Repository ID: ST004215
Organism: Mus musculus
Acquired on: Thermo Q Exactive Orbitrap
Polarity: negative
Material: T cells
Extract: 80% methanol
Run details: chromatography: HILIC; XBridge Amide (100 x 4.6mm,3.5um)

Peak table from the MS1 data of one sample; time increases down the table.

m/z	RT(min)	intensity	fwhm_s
89.0478	14.66	1.4e5	9
129.9326	14.66	1.4e5	9
89.0150	14.66	1.0e5	22
130.1282	14.66	9.4e4	9
226.1195	14.66	5.7e4	229
115.9414	14.66	4.5e4	31
127.0149	14.69	5.4e4	412
129.0608	14.69	3.4e4	24
61.0203	14.69	3.1e4	71
178.0509	14.69	3.1e4	69
129.2096	14.69	2.2e4	26
152.0352	14.69	2.2e4	36
283.2641	14.72	1.2e5	342
187.1087	14.72	8.0e4	398
91.0313	14.72	3.4e4	50
181.0619	14.72	3.3e4	86
167.0462	14.72	3.2e4	50
182.0571	14.72	2.9e4	146
156.9840	14.72	2.6e4	43
298.9315	14.72	2.2e4	22
130.0466	14.75	9.9e4	34
89.0340	14.75	9.6e4	12
130.1039	14.75	7.2e4	43
159.0298	14.75	3.3e4	182
144.0415	14.75	2.4e4	74
124.0040	14.75	2.3e4	57
167.0825	14.75	2.1e4	100
141.0112	14.78	6.9e4	57
113.0608	14.78	2.7e4	406
124.0512	14.78	2.4e4	62
137.9963	14.78	2.3e4	24
88.9370	14.81	1.8e5	7
130.1281	14.81	9.4e4	17
119.0309	14.81	4.7e4	28
157.1233	14.84	3.7e4	21
82.0300	14.84	2.1e4	55
132.0667	14.86	2.2e4	101
116.0760	14.92	8.8e4	34
140.9728	14.92	2.1e4	14
135.0122	14.95	4.5e4	74
112.0040	14.95	3.7e4	62
141.0303	14.95	3.0e4	26
130.0511	14.98	3.2e5	29
89.1127	14.98	2.8e5	31
89.0341	14.98	1.1e5	24
123.0280	14.98	9.8e4	45
130.1040	14.98	7.9e4	47
91.0313	14.98	3.1e4	12
267.2327	14.98	2.7e4	244
234.0980	14.98	2.7e4	335
173.1182	14.98	2.5e4	72
158.0611	14.98	2.5e4	98
89.0275	15.01	3.1e5	29
88.9361	15.01	3.1e5	10
129.9310	15.01	2.1e5	10
129.0193	15.01	1.3e5	29
89.1139	15.01	7.6e4	12
115.9400	15.01	7.3e4	9
118.8984	15.01	3.6e4	46
141.0620	15.01	2.9e4	59
127.8832	15.01	2.8e4	91
145.0408	15.01	2.8e4	69
116.0857	15.01	2.6e4	149
130.0703	15.04	7.9e4	55
89.0221	15.07	3.6e5	53
116.0676	15.07	9.8e4	58
152.0353	15.07	2.4e4	26
213.0880	15.07	2.2e4	65
131.0463	15.07	2.2e4	64
127.0012	15.12	9.3e4	16
100.0039	15.15	1.0e5	519
89.0159	15.15	8.5e4	10
185.0931	15.15	6.0e4	289
156.9976	15.15	4.6e4	10
119.0302	15.15	4.0e4	9
173.0931	15.15	3.6e4	57
99.0087	15.15	3.6e4	9
208.0727	15.15	2.2e4	65
89.0150	15.18	1.0e5	33
89.0341	15.18	9.0e4	34
157.0981	15.18	4.7e4	40
128.0403	15.18	4.1e4	86
141.0303	15.18	3.4e4	12
131.0766	15.18	2.6e4	21
184.0615	15.18	2.3e4	33
170.0459	15.18	2.3e4	45
89.1129	15.21	3.1e5	7
130.2431	15.21	1.9e5	7
89.0469	15.21	1.9e5	21
123.0280	15.21	1.0e5	12
116.2029	15.21	7.1e4	36
168.0430	15.21	3.6e4	40
190.1085	15.21	3.5e4	108
88.8489	15.21	3.0e4	26
192.0877	15.21	2.8e4	119
128.1874	15.21	2.6e4	43
131.2290	15.21	2.4e4	10
130.0913	15.24	2.7e5	40
88.0043	15.24	9.0e4	498
116.0757	15.24	8.7e4	24
112.9993	15.24	6.2e4	401
119.0391	15.24	4.7e4	58
140.8423	15.24	2.4e4	21
130.0824	15.27	3.2e5	59
129.9326	15.27	1.4e5	10
237.0613	15.27	2.7e4	137
211.0723	15.27	2.5e4	36
232.0825	15.30	2.2e4	70
129.0193	15.32	1.3e5	38
116.0680	15.32	8.3e4	19
90.0306	15.32	4.0e4	12
137.9963	15.32	3.1e4	45
92.0115	15.32	2.4e4	19
156.9977	15.35	5.0e4	10
123.9021	15.35	2.3e4	31
116.0677	15.38	1.1e5	38
119.0306	15.38	5.0e4	69
89.0346	15.41	9.7e4	14
160.0615	15.41	6.2e4	420
89.0371	15.41	3.5e4	22
89.0470	15.44	1.8e5	21
147.0451	15.47	5.4e4	300
156.9976	15.47	4.9e4	10
356.1035	15.47	4.6e4	33
143.0460	15.47	3.7e4	164
131.0756	15.47	2.7e4	51
165.0783	15.47	2.4e4	45
154.0275	15.50	5.2e4	69
89.0015	15.53	1.5e5	14
180.0666	15.53	5.2e4	211
174.0560	15.53	4.1e4	81
241.1192	15.53	3.2e4	166
255.1964	15.53	2.3e4	24
143.0542	15.55	5.0e4	229
192.0665	15.55	3.5e4	209
103.0230	15.55	2.6e4	98
180.0416	15.55	2.4e4	41
187.0511	15.55	2.2e4	26
128.0304	15.58	3.5e4	122
128.0396	15.58	3.3e4	74
131.0927	15.61	7.1e4	22
171.1390	15.61	3.7e4	336
77.0156	15.61	3.4e4	96
241.1808	15.61	2.2e4	22
85.0661	15.61	2.2e4	89
116.0780	15.64	3.1e4	14
120.0383	15.67	3.0e5	34
130.0717	15.67	6.8e4	9
130.1279	15.70	1.1e5	17
116.0758	15.70	8.9e4	45
119.0393	15.70	5.5e4	51
141.0224	15.70	5.2e4	15
115.9416	15.70	3.6e4	29
130.0825	15.72	3.0e5	43
89.1135	15.72	2.1e5	9
129.9329	15.72	1.1e5	22
126.0561	15.72	5.3e4	493
206.0821	15.72	3.1e4	21
130.0924	15.75	3.0e5	442
130.9571	15.75	3.3e4	56
173.0047	15.75	2.8e4	27
124.0514	15.75	2.5e4	41
131.0463	15.75	2.3e4	75
89.0021	15.78	1.8e5	15
123.0280	15.78	9.6e4	33
156.9977	15.78	5.0e4	26
130.0984	15.78	4.7e4	12
145.0699	15.78	4.5e4	45
96.0091	15.78	3.8e4	240
211.1087	15.78	2.9e4	22
99.0450	15.78	2.9e4	58
86.0251	15.78	2.8e4	19
149.0245	15.78	2.6e4	110
138.0307	15.78	2.5e4	84
426.0221	15.78	2.5e4	55
157.0699	15.78	2.2e4	72
199.1704	15.78	2.2e4	34
89.0220	15.81	3.9e5	21
89.0148	15.81	9.8e4	22
127.0013	15.81	7.7e4	60
130.0697	15.81	6.4e4	12
130.1033	15.84	5.9e4	14
76.0123	15.84	2.6e4	101
89.1127	15.87	3.1e5	15
88.9361	15.87	2.8e5	12
130.2429	15.87	2.0e5	26
89.0471	15.87	1.9e5	15
116.2029	15.87	7.3e4	29
92.9748	15.87	6.8e4	397
116.1051	15.87	4.6e4	103
89.0368	15.87	4.5e4	33
60.0198	15.87	2.7e4	10
129.2096	15.87	2.6e4	27
128.1874	15.87	2.5e4	34
116.0572	15.87	2.5e4	48
131.2288	15.87	2.4e4	34
130.9136	15.87	2.3e4	51
128.9016	15.87	2.3e4	45
130.1268	15.90	1.2e5	24
116.0682	15.90	8.2e4	19
